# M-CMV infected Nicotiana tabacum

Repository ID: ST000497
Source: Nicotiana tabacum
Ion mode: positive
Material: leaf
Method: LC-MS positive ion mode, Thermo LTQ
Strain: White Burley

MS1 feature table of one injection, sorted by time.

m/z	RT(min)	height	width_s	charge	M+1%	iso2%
154.8	0.02	4.3e5	2	-	-	-
136.8	0.02	2.6e5	2	-	-	-
151.0	0.02	1.4e5	2	-	-	-
182.8	0.02	1.2e5	2	-	-	-
164.8	0.02	1.1e5	2	-	-	-
122.9	0.55	6.0e6	5	1	14	16
136.8	0.55	1.6e6	4	-	-	-
138.9	0.55	1.0e6	5	1	3	4
164.8	0.55	8.0e5	4	-	-	-
146.1	0.55	7.1e5	5	1	18	5
89.1	0.55	3.8e5	4	-	-	-
219.9	0.55	3.3e5	4	-	-	-
119.0	0.55	3.2e5	4	-	-	-
232.9	0.55	3.1e5	4	-	-	-
180.8	0.55	2.6e5	4	-	-	-
133.0	0.55	2.0e5	5	-	-	-
234.0	0.55	2.0e5	4	-	-	-
194.8	0.55	1.6e5	5	1	8	-
246.9	0.55	1.3e5	4	-	-	-
107.0	0.55	1.2e5	4	-	-	-
106.0	0.55	1.0e5	4	-	-	-
150.9	0.56	3.0e6	5	1	19	20
218.9	0.56	1.1e6	4	-	-	-
105.0	0.56	6.3e5	5	-	-	-
138.1	0.56	4.5e5	4	-	-	-
220.9	0.56	3.4e5	4	1	19	13
178.9	0.56	2.4e5	5	-	-	-
121.0	0.56	1.7e5	4	-	-	-
148.9	0.56	1.3e5	4	-	-	-
248.8	0.56	9.5e4	4	-	-	-
400.6	0.56	7.5e4	5	-	-	-
166.1	0.56	3.2e5	5	-	-	-
184.7	0.56	1.8e5	3	-	-	-
180.2	0.56	1.7e5	4	-	-	-
135.0	0.56	8.3e4	4	-	-	-
248.0	0.56	7.4e4	4	-	-	-
166.8	0.57	1.0e6	5	-	-	-
234.8	0.57	3.3e5	4	1	25	-
112.0	0.60	1.3e5	5	-	-	-
237.0	0.60	1.1e5	3	1	18	-
